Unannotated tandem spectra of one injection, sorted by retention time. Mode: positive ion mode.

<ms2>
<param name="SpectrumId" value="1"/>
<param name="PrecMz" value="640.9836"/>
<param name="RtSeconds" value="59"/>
<mz_array>248.9786 339.2213 359.2167 393.9733 412.9599 453.9988 455.9909 517.9587 518.0010 521.9963 529.1444 538.0165 539.9951 562.0160 582.0145 595.9570 602.0209 603.0265 604.0266 621.9755 637.9577 637.9878</mz_array>
<intensity_array>473 872 378 569 373 560 529 356 1024 586 360 378 504 612 1294 386 10000 1936 421 347 616 573</intensity_array>
</ms2>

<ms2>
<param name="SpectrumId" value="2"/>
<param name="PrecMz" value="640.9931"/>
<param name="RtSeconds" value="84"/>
<mz_array>105.9873 337.2029 339.2282 435.9789 475.9919 517.9954 520.0002 522.0052 538.0056 539.9995 562.0112 582.0223 601.9757 602.0247 603.0158 619.9442 622.0298 637.9787</mz_array>
<intensity_array>363 512 494 353 394 521 363 453 508 589 598 471 1201 10000 1332 875 353 530</intensity_array>
</ms2>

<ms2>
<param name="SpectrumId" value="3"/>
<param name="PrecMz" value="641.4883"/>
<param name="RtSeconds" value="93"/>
<mz_array>183.9628 327.9923 331.9489 335.1665 339.2182 393.9693 518.0012 538.0158 540.0032 562.0212 582.0190 601.8654 601.9570 602.0229 603.0185 604.0505 619.9720 622.0358 637.9907 639.9700</mz_array>
<intensity_array>366 370 401 432 701 493 1093 379 555 652 1247 476 974 10000 930 357 956 529 418 1005</intensity_array>
</ms2>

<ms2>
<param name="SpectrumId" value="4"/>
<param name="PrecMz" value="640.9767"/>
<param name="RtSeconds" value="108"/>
<mz_array>247.9268 308.9366 334.9731 337.1960 362.2078 455.9906 518.0033 538.0032 538.0422 540.0012 542.0150 562.0311 582.0242 602.0235 603.0254 604.0189 617.9792 622.0228 637.9726</mz_array>
<intensity_array>397 437 382 442 447 586 754 417 392 963 586 779 1176 10000 1713 402 740 526 888</intensity_array>
</ms2>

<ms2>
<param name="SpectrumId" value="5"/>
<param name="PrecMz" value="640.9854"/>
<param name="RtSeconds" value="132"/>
<mz_array>224.9589 274.7597 307.9502 329.9576 331.9467 337.1989 338.2031 477.9932 518.0113 521.9887 540.0040 562.0275 582.0132 583.0260 599.9670 602.0219 603.0321 617.9583</mz_array>
<intensity_array>507 540 605 612 566 730 540 566 1105 803 520 507 724 651 710 10000 1632 540</intensity_array>
</ms2>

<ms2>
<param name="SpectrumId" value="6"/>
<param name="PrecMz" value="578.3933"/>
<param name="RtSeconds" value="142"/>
<mz_array>91.0404 114.0872 124.1092 126.1266 127.1126 136.1216 147.1149 159.1166 161.1319 173.1286 177.1225 185.1289 213.1669 255.2096 256.2168 273.2207 339.2180 435.2730 560.3306 560.3946 561.3978 562.3945</mz_array>
<intensity_array>498 1083 547 738 438 442 2158 1394 3249 416 438 596 416 10000 2161 2098 1008 2207 532 5177 1708 472</intensity_array>
</ms2>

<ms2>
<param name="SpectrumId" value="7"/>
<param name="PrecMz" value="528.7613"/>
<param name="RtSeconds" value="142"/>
<mz_array>95.0475 119.0820 124.1090 126.1250 135.1128 145.0490 145.1015 147.1171 161.1345 162.1307 185.1297 199.1471 255.2086 273.2231 398.3424 416.3540 417.3500 457.2045 457.7161 479.1338 519.7716 520.2635</mz_array>
<intensity_array>1577 1640 1420 2696 1608 2019 2034 3436 7272 1545 1861 1876 3185 2192 2350 10000 4351 4827 1861 3723 2176 2886</intensity_array>
</ms2>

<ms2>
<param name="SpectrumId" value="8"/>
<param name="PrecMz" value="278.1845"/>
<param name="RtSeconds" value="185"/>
<mz_array>91.0522 105.0678 115.0527 117.0686 129.0680 141.0674 155.0846 178.0763 179.0840 190.0747 191.0846 192.0903 193.1002 203.0843 204.0928 205.0997 206.1048 217.1009 218.1078 219.1112 233.1320 234.1353</mz_array>
<intensity_array>1100 3179 1139 3276 1293 640 2607 3132 3191 571 10000 2664 1307 2881 3540 5698 1066 1203 6895 1143 7075 1292</intensity_array>
</ms2>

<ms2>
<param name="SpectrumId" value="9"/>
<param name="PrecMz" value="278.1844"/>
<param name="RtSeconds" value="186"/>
<mz_array>91.0530 105.0686 115.0523 117.0682 129.0683 141.0686 155.0841 178.0764 179.0841 190.0767 191.0847 192.0902 193.0991 203.0849 204.0923 205.1000 206.1029 217.1007 218.1080 219.1116 233.1317 234.1354</mz_array>
<intensity_array>2206 3645 1360 4233 1559 688 2744 3127 3574 652 10000 2705 1584 3401 3291 5181 859 1270 6460 1185 6025 1163</intensity_array>
</ms2>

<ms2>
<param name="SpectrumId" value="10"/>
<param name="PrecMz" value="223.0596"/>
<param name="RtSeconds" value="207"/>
<mz_array>118.0405 121.0628 124.0206 133.0137 142.9608 167.9936 171.0129 190.0222 191.0003 207.0343 208.0311 209.0108</mz_array>
<intensity_array>1433 1274 1242 1560 1385 1831 2325 1592 4634 4204 1895 10000</intensity_array>
</ms2>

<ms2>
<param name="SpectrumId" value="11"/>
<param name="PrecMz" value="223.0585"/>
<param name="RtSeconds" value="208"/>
<mz_array>118.9982 137.0041 162.9688 169.0361 180.9779 189.0147 191.0006 191.9990 192.0490 192.9969 194.9966 196.9733 197.9708 198.9912 206.9998 207.0307 208.0318 208.9604 209.0103 210.0135 211.0067 214.9571</mz_array>
<intensity_array>461 335 387 969 418 430 6699 817 265 378 293 1036 427 457 351 7144 1484 393 10000 1844 765 323</intensity_array>
</ms2>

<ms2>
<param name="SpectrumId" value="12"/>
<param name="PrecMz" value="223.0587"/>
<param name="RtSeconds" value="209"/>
<mz_array>151.0225 155.0189 162.9676 164.9884 167.0581 169.0328 170.0328 171.0126 180.9782 189.0221 191.0005 192.0005 192.9972 194.9962 196.9738 207.0314 208.0323 209.0108 210.0130 211.0070 213.0036 214.9848</mz_array>
<intensity_array>695 287 395 359 376 2218 385 626 287 750 7393 2668 358 314 1011 6401 2343 10000 3018 1100 402 790</intensity_array>
</ms2>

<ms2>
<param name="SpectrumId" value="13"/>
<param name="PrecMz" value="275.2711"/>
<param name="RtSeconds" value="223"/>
<mz_array>88.0737 102.0901 106.0848 107.0862 156.8910 176.9848 195.8707 206.9765 212.2343 230.2483 256.2639 257.2689 258.2685 272.2480</mz_array>
<intensity_array>868 2237 3275 944 501 520 532 754 1610 2402 10000 1742 741 526</intensity_array>
</ms2>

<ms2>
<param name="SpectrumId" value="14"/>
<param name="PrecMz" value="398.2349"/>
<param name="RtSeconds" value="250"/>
<mz_array>113.9615 115.9606 131.9728 133.9686 136.9491 156.9960 204.9732 247.9342 265.9442 271.9332 292.9209 309.9569 321.2107 333.9429 337.2055 339.2231 351.9674 353.9576 373.9692 379.3163 393.9666 398.2404</mz_array>
<intensity_array>199 914 226 1288 159 199 283 233 181 217 176 170 274 190 443 611 176 222 296 163 256 10000</intensity_array>
</ms2>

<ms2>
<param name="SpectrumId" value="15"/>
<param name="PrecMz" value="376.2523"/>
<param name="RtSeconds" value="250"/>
<mz_array>125.0718 126.0560 208.1426 209.1268 210.1319 211.1355 218.1259 219.1113 275.1755 276.1810 292.2002 293.1505 293.1844 294.1869 295.1920 302.1858 303.1924 313.2069 331.2133 337.1997 343.2234 358.2507</mz_array>
<intensity_array>558 1213 2351 7982 1178 625 4712 1164 4272 736 10000 647 7042 1195 531 9533 1258 602 535 754 468 1115</intensity_array>
</ms2>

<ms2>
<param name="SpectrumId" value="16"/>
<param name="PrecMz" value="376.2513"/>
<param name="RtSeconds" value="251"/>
<mz_array>125.0706 126.0513 191.1172 208.1438 209.0954 209.1276 210.1187 218.1267 219.1136 260.1514 275.1746 276.1778 292.2028 293.1884 294.1911 302.1853 303.1896 331.2163 337.2027 343.2227 358.2531 359.2675</mz_array>
<intensity_array>992 890 286 1659 402 7527 803 3230 1268 300 3238 482 9769 5193 1149 10000 1699 344 340 437 640 249</intensity_array>
</ms2>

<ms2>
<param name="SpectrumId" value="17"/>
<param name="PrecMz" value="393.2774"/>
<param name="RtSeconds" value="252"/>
<mz_array>125.0704 209.1277 218.1294 275.1710 292.2020 293.1861 302.1850 303.1842 337.2016 358.2421 376.2592 377.2026 377.2628 378.2634</mz_array>
<intensity_array>227 876 437 792 1100 1021 1902 406 257 270 10000 300 1865 369</intensity_array>
</ms2>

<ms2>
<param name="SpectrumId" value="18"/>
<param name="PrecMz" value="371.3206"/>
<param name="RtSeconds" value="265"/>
<mz_array>95.0805 109.1008 209.9763 211.2104 247.0195 247.9410 268.2628 269.2686 269.9316 270.2686 270.9983 271.9350 285.9448 301.9976 310.9875 313.9386 317.9597 329.9577 331.9587 333.9488 353.9572 355.9516</mz_array>
<intensity_array>488 443 423 327 327 573 10000 1677 379 460 347 492 331 347 355 379 383 456 379 367 585 456</intensity_array>
</ms2>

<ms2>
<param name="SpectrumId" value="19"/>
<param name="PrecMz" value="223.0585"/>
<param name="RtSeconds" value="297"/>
<mz_array>91.0550 133.0137 135.0345 137.9599 149.0212 149.1339 151.0232 155.9723 169.0288 191.0004 196.9757 198.9904 207.0314 208.0316 209.0107 210.0147 214.9846</mz_array>
<intensity_array>738 1005 932 738 2085 784 1384 1338 1375 7148 1569 1024 6875 2961 10000 2795 2039</intensity_array>
</ms2>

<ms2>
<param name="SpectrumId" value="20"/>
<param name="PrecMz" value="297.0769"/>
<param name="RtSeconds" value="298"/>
<mz_array>190.9985 192.9793 207.0339 223.0269 225.0435 226.0423 227.0229 229.0016 248.9890 249.9943 250.9916 265.0194 266.0237 266.9988 267.9985 268.9987 281.0050 281.0515 282.0504 283.0303 284.0315 285.0299</mz_array>
<intensity_array>291 285 779 472 5337 1138 2169 602 1449 424 323 3250 459 8032 1594 1125 317 3589 773 10000 2732 918</intensity_array>
</ms2>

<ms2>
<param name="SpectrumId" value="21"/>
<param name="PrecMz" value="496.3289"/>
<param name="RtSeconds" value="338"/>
<mz_array>86.0561 98.9825 104.1039 105.1091 124.9997 184.0723 185.0766 251.0868 313.2724 339.2115 478.3313</mz_array>
<intensity_array>244 238 1539 355 330 10000 312 460 700 336 268</intensity_array>
</ms2>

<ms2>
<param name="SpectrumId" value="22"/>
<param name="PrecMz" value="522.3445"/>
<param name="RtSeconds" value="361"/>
<mz_array>86.0984 104.1095 184.0730 184.9917 185.0719 216.1149 251.1236 303.0416 320.8433 339.2894</mz_array>
<intensity_array>585 1249 10000 607 592 592 614 550 571 607</intensity_array>
</ms2>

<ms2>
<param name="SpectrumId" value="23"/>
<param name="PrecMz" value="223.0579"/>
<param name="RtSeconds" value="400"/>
<mz_array>101.9500 112.9873 132.9558 135.0466 151.0238 156.9745 162.9621 169.0327 171.0153 188.9752 191.0040 192.0032 196.9758 207.0327 208.0212 209.0121 210.0121</mz_array>
<intensity_array>2081 1272 1300 1387 1329 1951 1589 5391 1359 1676 6660 2037 1401 6924 1127 10000 1300</intensity_array>
</ms2>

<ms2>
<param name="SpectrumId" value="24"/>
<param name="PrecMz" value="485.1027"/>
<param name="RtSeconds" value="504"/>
<mz_array>184.9910 222.1275 223.0626 225.0503 227.0436 283.0523 283.2651 300.0650 301.0576</mz_array>
<intensity_array>2334 2581 4807 5520 3515 2224 2251 3405 10000</intensity_array>
</ms2>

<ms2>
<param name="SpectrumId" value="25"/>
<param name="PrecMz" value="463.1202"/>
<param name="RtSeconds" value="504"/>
<mz_array>149.0451 167.0527 207.0303 208.0327 223.0624 224.0651 225.0424 226.0424 227.0381 267.0000 281.0519 282.0520 283.0321 285.0093 286.0084 287.0074 299.0614 300.0616 301.0613 302.0641 355.0665 356.0736</mz_array>
<intensity_array>515 572 1614 423 4871 944 9985 1875 1023 611 1877 610 1126 1420 282 292 10000 2291 1199 333 551 303</intensity_array>
</ms2>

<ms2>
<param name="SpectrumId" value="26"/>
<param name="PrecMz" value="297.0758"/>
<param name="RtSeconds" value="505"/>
<mz_array>84.9575 133.9713 192.9146 203.8836 207.0320 219.8801 223.0283 225.0411 226.0425 227.0280 229.0025 233.9014 237.1076 248.9855 265.0209 266.9991 267.9977 269.0036 281.0501 283.0312 284.0296 285.0253</mz_array>
<intensity_array>615 580 743 1004 1224 651 1047 7021 2086 1393 587 608 757 1726 2808 7568 1372 714 3650 10000 1181 1726</intensity_array>
</ms2>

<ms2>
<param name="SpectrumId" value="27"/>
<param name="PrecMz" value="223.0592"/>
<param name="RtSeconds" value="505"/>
<mz_array>87.0296 96.9355 118.0411 137.9636 140.9522 164.9809 169.0358 182.9154 191.0010 192.0066 207.0298 208.0347 209.0106 210.0146 210.9183 211.0112 214.9861</mz_array>
<intensity_array>1409 2089 1409 1545 1307 1816 1613 1392 4873 1698 5669 3413 10000 1460 1613 2089 1477</intensity_array>
</ms2>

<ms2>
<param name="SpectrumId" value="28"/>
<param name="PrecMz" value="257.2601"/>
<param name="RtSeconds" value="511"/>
<mz_array>102.0903 115.9624 142.1592 149.0425 210.8870 225.8815 228.8925 257.2613</mz_array>
<intensity_array>5924 9540 3323 3225 3257 4770 10000 8257</intensity_array>
</ms2>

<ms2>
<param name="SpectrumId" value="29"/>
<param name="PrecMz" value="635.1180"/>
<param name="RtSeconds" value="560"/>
<mz_array>115.9621 226.0458 385.7628</mz_array>
<intensity_array>10000 9291 9766</intensity_array>
</ms2>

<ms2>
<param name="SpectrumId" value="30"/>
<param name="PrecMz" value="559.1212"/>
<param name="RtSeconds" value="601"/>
<mz_array>223.0602 224.0682 225.0438 227.0350 287.0090 299.0598 300.0554 301.0504 355.0665 356.0554 358.0643 372.1038 378.2674</mz_array>
<intensity_array>7750 5494 10000 3474 5763 5993 7177 6032 3816 3131 6296 3816 2938</intensity_array>
</ms2>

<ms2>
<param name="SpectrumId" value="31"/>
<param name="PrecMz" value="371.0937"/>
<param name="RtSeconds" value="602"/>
<mz_array>109.1021 121.0667 149.0352 167.0586 169.0349 225.0438 226.0357 227.0549 266.9998 267.9999 268.9791 269.9816 270.9728 281.0486 283.0321 285.0122 286.0142 287.0152 288.0116 299.0626 300.0521 303.0302</mz_array>
<intensity_array>640 593 721 869 782 896 647 600 3916 1355 2688 640 593 1219 1193 10000 1746 768 559 3779 647 789</intensity_array>
</ms2>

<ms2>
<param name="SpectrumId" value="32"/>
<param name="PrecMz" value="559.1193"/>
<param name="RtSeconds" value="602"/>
<mz_array>135.1107 167.0596 223.0613 225.0446 226.0444 227.0386 269.0009 283.0485 285.0111 286.0105 286.9460 287.0048 299.0620 300.0554 301.0599 302.0618 355.0643 356.0683 357.0659 358.0676 359.0641 372.1011</mz_array>
<intensity_array>1691 2041 9302 8923 4623 9274 1706 2989 6433 6096 1779 7556 7832 3514 10000 2582 4419 4082 7818 4244 2348 1852</intensity_array>
</ms2>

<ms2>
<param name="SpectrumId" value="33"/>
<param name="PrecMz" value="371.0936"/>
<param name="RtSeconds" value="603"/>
<mz_array>149.0461 151.0235 167.0546 169.0368 225.0442 250.9650 266.9996 267.9990 268.9791 269.9828 270.9745 281.0523 283.0302 284.0232 285.0095 286.0092 287.0063 299.0624 300.0623 301.0624 303.0204 355.0705</mz_array>
<intensity_array>433 293 1228 496 692 421 4087 740 3074 419 481 1461 1646 317 10000 2145 1039 4595 1027 535 611 529</intensity_array>
</ms2>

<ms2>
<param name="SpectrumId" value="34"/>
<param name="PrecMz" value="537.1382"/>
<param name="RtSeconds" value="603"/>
<mz_array>149.0463 167.0554 207.0287 223.0620 224.0627 225.0420 226.0424 266.9985 281.0530 285.0091 286.0114 287.0081 299.0616 300.0615 301.0593 303.0218 355.0692 356.0703 357.0649 359.0228 371.1033 373.0818</mz_array>
<intensity_array>584 594 743 6870 1249 7236 1587 2069 1157 10000 2412 1082 6738 2002 1158 1176 8076 3069 1741 681 847 648</intensity_array>
</ms2>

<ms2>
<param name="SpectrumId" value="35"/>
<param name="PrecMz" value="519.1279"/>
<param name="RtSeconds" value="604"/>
<mz_array>147.0662 149.0422 150.0469 167.0559 221.0875 223.0659 225.0438 226.0420 239.0940 266.9990 281.0485 282.0491 283.0308 285.0118 299.0629 300.0637 301.0565 326.9696 344.9788 345.9696 346.9779 359.0322</mz_array>
<intensity_array>1018 2095 367 3188 412 438 1122 464 1492 503 2089 396 1274 376 10000 2964 1492 655 2419 759 350 1112</intensity_array>
</ms2>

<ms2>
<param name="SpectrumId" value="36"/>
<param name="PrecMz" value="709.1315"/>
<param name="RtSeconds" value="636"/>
<mz_array>82.0648 95.0842 111.1123 134.9794 135.1143 223.0593 225.0600 263.2278 357.0745 374.8322 534.5232 535.5265 539.5237 551.3240 575.5067 597.4890 598.4908</mz_array>
<intensity_array>3669 7176 3226 10000 3346 3105 3467 4676 3952 3267 5522 7015 3307 3588 3307 9397 4195</intensity_array>
</ms2>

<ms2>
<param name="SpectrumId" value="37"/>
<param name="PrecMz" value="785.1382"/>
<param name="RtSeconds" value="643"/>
<mz_array>184.0726 185.0724 785.1474</mz_array>
<intensity_array>10000 442 1990</intensity_array>
</ms2>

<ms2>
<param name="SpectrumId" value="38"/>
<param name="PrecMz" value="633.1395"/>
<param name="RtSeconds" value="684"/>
<mz_array>147.0639 195.0940 223.0562 224.0621 225.0599 226.0314 227.0372 229.0263 281.0482 285.0079 286.0110 287.0020 299.0631 300.0502 301.0564 355.0674 356.0728 357.0671 358.0682 360.0229 361.0225 373.1016</mz_array>
<intensity_array>2045 2500 3682 2545 5793 1977 2613 2113 2500 6500 3566 7022 7591 2272 4794 5588 7364 10000 4523 1954 2454 2341</intensity_array>
</ms2>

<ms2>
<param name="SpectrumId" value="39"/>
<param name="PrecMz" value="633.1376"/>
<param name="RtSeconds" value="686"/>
<mz_array>223.0615 224.0658 225.0533 226.0455 227.0397 285.0089 286.0108 287.0071 288.0121 299.0634 300.0598 301.0593 302.0608 355.0690 356.0697 357.0673 358.0681 359.0291 359.0619 361.0243 373.0923 375.0867</mz_array>
<intensity_array>7084 2040 4938 1887 2102 4239 2508 6079 1375 2301 3782 5972 1864 5252 4735 10000 3825 1985 1458 2351 1485 1445</intensity_array>
</ms2>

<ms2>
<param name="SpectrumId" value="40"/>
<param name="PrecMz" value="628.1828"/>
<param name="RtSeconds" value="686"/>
<mz_array>167.0553 223.0629 224.0634 225.0422 226.0434 266.9977 281.0502 285.0090 286.0096 287.0080 299.0605 300.0636 301.0581 341.0165 355.0698 356.0700 357.0665 359.0266 360.0287 371.0994 372.1004 429.0921</mz_array>
<intensity_array>870 5410 927 3545 714 1058 1089 5547 1414 584 6304 1726 800 725 10000 2966 1495 2712 886 1351 555 815</intensity_array>
</ms2>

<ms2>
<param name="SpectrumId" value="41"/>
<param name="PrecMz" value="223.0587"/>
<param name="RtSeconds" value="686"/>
<mz_array>102.9465 132.9566 133.0134 151.0255 155.0175 155.9718 169.0344 177.9502 178.9592 189.0169 190.9994 192.0022 192.9958 196.9747 198.9860 207.0322 208.0341 209.0117 210.0136 211.0078 213.0113 214.9837</mz_array>
<intensity_array>356 384 460 582 420 505 1846 399 420 627 7236 758 865 579 594 7393 1732 10000 2964 1389 429 986</intensity_array>
</ms2>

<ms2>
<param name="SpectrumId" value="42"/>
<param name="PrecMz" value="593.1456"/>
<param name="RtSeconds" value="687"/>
<mz_array>149.0446 167.0551 221.0834 225.0420 239.0937 240.0951 267.0003 281.0504 285.0092 286.0090 287.0078 299.0615 300.0582 301.0553 303.0196 344.9782 355.0691 356.0712 357.0616 400.9846 418.9971 419.9974</mz_array>
<intensity_array>2068 2627 1338 720 5181 1176 2084 1483 10000 2302 1638 5962 973 948 1052 1257 7061 2190 950 1105 2117 811</intensity_array>
</ms2>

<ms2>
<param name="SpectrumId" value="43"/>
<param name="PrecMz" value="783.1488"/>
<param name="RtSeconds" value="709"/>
<mz_array>124.9973 146.9813 184.0728 185.0742 599.4944 723.4900</mz_array>
<intensity_array>489 541 10000 586 252 312</intensity_array>
</ms2>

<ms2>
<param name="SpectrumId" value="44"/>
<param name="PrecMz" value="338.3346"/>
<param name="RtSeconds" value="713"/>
<mz_array>93.0685 95.0835 97.0622 97.0996 100.0738 107.0842 109.0986 111.0778 111.1151 114.0896 121.1005 125.0916 128.1061 135.1150 139.1107 149.1321 153.1259 163.1450 177.1633 296.3307 303.3023 321.3116</mz_array>
<intensity_array>5483 6968 3849 4013 7631 5956 3076 6233 3923 7472 6901 3885 4967 10000 2708 6151 2911 3677 2775 4697 4119 3142</intensity_array>
</ms2>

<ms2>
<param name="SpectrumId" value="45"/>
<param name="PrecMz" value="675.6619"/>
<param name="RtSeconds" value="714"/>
<mz_array>95.0840 109.0982 121.1004 125.0965 125.1295 142.1228 149.1318 153.1266 156.1362 163.1455 177.1646 184.0698 198.1870 212.2018 226.2192 240.2328 251.2381 303.3039 321.3127 322.3164 338.3414 339.3415</mz_array>
<intensity_array>437 979 520 341 374 590 867 404 479 629 599 525 409 979 776 361 380 1385 3425 470 10000 1547</intensity_array>
</ms2>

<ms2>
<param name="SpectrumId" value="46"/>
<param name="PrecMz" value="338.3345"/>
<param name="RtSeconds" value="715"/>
<mz_array>93.0687 95.0840 97.0634 97.0990 100.0740 107.0844 109.0993 111.0794 111.1150 114.0897 121.0991 125.0948 128.1056 135.1151 139.1107 149.1315 153.1255 163.1470 177.1634 296.3287 303.3038 321.3154</mz_array>
<intensity_array>6548 7173 5166 7705 5625 9307 6650 7217 3115 7554 10000 2996 3853 9497 4214 7144 2949 4189 3035 4204 3140 2969</intensity_array>
</ms2>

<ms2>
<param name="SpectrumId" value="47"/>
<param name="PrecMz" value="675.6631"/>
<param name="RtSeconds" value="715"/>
<mz_array>95.0838 109.0992 114.0896 121.0990 128.1053 135.1155 139.1103 142.1222 149.1309 163.1454 170.1526 184.1691 198.1851 212.1989 226.2160 240.2290 282.2787 303.3040 321.3147 322.3181 338.3406 339.3435</mz_array>
<intensity_array>389 474 590 419 548 795 455 559 733 531 407 469 471 567 438 596 417 2109 3203 639 10000 2332</intensity_array>
</ms2>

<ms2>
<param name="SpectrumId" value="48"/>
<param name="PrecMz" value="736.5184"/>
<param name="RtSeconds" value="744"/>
<mz_array>125.0945 165.1323 184.0725 342.2792 733.5389</mz_array>
<intensity_array>545 478 10000 579 473</intensity_array>
</ms2>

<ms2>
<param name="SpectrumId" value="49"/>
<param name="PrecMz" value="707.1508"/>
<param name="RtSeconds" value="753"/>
<mz_array>95.0800 113.0949 134.9810 169.0244 184.0731 209.0741 224.0642 300.0651 355.0623 357.0705 360.0327 361.0326 439.2065 453.2390 495.2661 551.3202 575.5114 593.4629 595.4573 597.4858 598.4834 663.4547</mz_array>
<intensity_array>1680 1647 5723 1680 6574 1875 2071 2855 1533 1908 1794 1729 2431 2381 4256 1941 4976 2495 3619 10000 3375 2576</intensity_array>
</ms2>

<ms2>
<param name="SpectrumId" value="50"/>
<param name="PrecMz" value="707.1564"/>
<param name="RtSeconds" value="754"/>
<mz_array>134.9812 184.0735 223.0606 224.0647 225.0577 285.0092 299.0630 300.0625 301.0590 355.0703 356.0696 357.0682 358.0663 359.0358 360.0302 361.0315 371.0998 495.2607 551.3265 575.4990 593.4545 597.4896</mz_array>
<intensity_array>6639 2498 4630 2047 6056 4766 6159 4028 4359 5863 6639 10000 3079 3172 4601 3402 2260 2609 2047 3402 2820 6454</intensity_array>
</ms2>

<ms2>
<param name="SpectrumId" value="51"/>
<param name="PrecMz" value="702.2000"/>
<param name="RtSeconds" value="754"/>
<mz_array>167.0546 223.0627 224.0635 225.0438 266.9990 281.0513 285.0085 297.0815 299.0616 300.0625 341.0170 355.0697 356.0705 357.0684 359.0285 360.0286 361.0255 371.1017 372.0988 373.0849 429.0891 430.0868</mz_array>
<intensity_array>1648 5381 1182 2473 1449 1147 4556 970 6851 1753 1481 10000 2886 1902 5332 1495 797 1398 809 1121 1591 1139</intensity_array>
</ms2>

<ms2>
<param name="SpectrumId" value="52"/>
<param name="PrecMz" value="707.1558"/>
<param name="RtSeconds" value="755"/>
<mz_array>167.0545 223.0633 224.0642 225.0434 226.0414 285.0083 286.0097 287.0077 299.0614 300.0615 301.0585 355.0675 356.0670 357.0665 358.0685 359.0269 360.0291 361.0256 362.0245 373.0970 431.0882 597.4851</mz_array>
<intensity_array>1574 4440 2500 3382 1494 3751 1714 3024 4211 3434 4712 6387 5396 10000 4142 3012 2765 4600 1450 2122 2524 1805</intensity_array>
</ms2>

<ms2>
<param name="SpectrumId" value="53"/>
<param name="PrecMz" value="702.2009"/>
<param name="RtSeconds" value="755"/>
<mz_array>167.0542 223.0628 224.0641 225.0440 266.9987 281.0515 285.0093 286.0105 297.0800 299.0609 300.0614 341.0169 355.0692 356.0702 357.0681 359.0271 360.0275 361.0275 371.1011 373.0805 429.0867 430.0894</mz_array>
<intensity_array>1092 4324 1006 2793 753 1044 3552 781 772 5503 1362 745 10000 3501 1807 4878 1504 823 1967 682 1705 676</intensity_array>
</ms2>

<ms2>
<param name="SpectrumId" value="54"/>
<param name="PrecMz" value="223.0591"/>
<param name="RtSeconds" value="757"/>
<mz_array>132.9586 137.9656 144.9340 148.9594 155.9830 164.9440 177.9548 178.9595 190.9995 207.0304 209.0100 210.9932</mz_array>
<intensity_array>3303 1833 1525 1815 1906 3267 1633 1488 8877 10000 7915 2996</intensity_array>
</ms2>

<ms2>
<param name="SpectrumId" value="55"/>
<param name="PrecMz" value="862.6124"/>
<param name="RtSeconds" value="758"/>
<mz_array>252.2670 264.2681 265.2726 266.2820 282.2806 283.2834 490.4958 502.5005 503.5029 504.5065 520.5074 521.4659 521.5086 844.6102</mz_array>
<intensity_array>713 10000 2001 292 1080 242 248 1196 490 286 3130 237 1313 403</intensity_array>
</ms2>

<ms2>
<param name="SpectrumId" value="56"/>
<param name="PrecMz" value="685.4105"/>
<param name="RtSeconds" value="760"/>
<mz_array>93.0682 111.0808 123.1126 149.1378 161.1357 167.0476 169.0234 175.1480 223.0583 225.0428 237.2218 239.2343 261.2198 299.0593 313.2756 355.0710 359.0252 371.1075 429.0855 571.4715 575.5054 576.5056</mz_array>
<intensity_array>1302 1059 2076 1101 1144 1186 1070 1313 1271 2647 1504 1790 1281 2181 2362 2764 1144 1176 1207 4183 10000 3822</intensity_array>
</ms2>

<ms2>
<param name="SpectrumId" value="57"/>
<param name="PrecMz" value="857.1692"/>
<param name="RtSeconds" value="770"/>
<mz_array>153.0484 184.0776 224.0684 283.0186 356.0644 797.5115</mz_array>
<intensity_array>4363 4860 4860 10000 4860 6736</intensity_array>
</ms2>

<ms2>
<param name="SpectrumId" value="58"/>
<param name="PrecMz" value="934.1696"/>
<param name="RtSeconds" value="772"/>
<mz_array>167.0622 305.9749 932.5154 934.1788</mz_array>
<intensity_array>774 2656 748 10000</intensity_array>
</ms2>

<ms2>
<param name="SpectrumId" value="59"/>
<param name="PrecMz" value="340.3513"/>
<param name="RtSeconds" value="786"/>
<mz_array>79.0518 88.0766 93.0664 95.0820 97.0608 97.1001 100.0732 102.0881 107.0828 109.0972 111.1143 125.0993 128.1030 135.1165 149.1292 270.2820 284.2942 338.3433</mz_array>
<intensity_array>4000 4391 3685 4860 8941 4312 4312 3293 5177 5056 4039 4235 4000 4743 5569 3608 4000 10000</intensity_array>
</ms2>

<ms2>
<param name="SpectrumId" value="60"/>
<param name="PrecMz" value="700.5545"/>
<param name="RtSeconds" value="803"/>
<mz_array>123.0405 137.0550 143.1043 155.0106 184.0763 239.2388 252.2686 253.2713 255.1545 256.2674 264.2690 265.2738 277.1974 282.2784 283.2716 283.3013 491.4814 520.5032 573.4860 575.4993 683.5724</mz_array>
<intensity_array>387 494 368 518 858 681 998 494 420 466 10000 1819 448 1917 387 378 382 1129 1059 1138 518</intensity_array>
</ms2>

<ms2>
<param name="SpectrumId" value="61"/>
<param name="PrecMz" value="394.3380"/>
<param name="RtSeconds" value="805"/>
<mz_array>109.0688 134.0957 179.0635 203.1087 322.2496 323.2607</mz_array>
<intensity_array>2401 9328 2584 2644 10000 4406</intensity_array>
</ms2>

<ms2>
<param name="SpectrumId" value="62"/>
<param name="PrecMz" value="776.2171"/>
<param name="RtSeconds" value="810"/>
<mz_array>149.0435 167.0530 184.0746 223.0647 224.0658 225.0404 239.0900 281.0484 285.0049 297.0812 299.0614 300.0605 341.0173 342.2827 355.0693 356.0667 357.0703 359.0280 360.0285 371.0981 373.0863 429.0880</mz_array>
<intensity_array>894 948 922 3555 867 1622 867 1521 2013 1185 6694 1328 1223 770 10000 4172 2527 5610 1735 3542 1289 2288</intensity_array>
</ms2>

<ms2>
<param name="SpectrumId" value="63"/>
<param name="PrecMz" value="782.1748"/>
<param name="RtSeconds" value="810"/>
<mz_array>146.9795 184.0731 223.0590 286.0129 298.0809 299.0616 300.0593 301.0580 341.0070 355.0706 356.0710 357.0623 358.0690 359.0294 359.0679 360.0302 361.0321 371.0962 373.0968 375.0933 429.0905 599.5069</mz_array>
<intensity_array>1430 10000 1153 871 775 2267 893 2267 724 2521 1990 2617 2029 1187 633 837 1741 786 661 667 610 769</intensity_array>
</ms2>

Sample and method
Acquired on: maXis
Study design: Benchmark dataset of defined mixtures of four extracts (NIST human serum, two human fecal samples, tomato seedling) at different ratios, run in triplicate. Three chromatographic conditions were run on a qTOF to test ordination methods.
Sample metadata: run type: blank
Data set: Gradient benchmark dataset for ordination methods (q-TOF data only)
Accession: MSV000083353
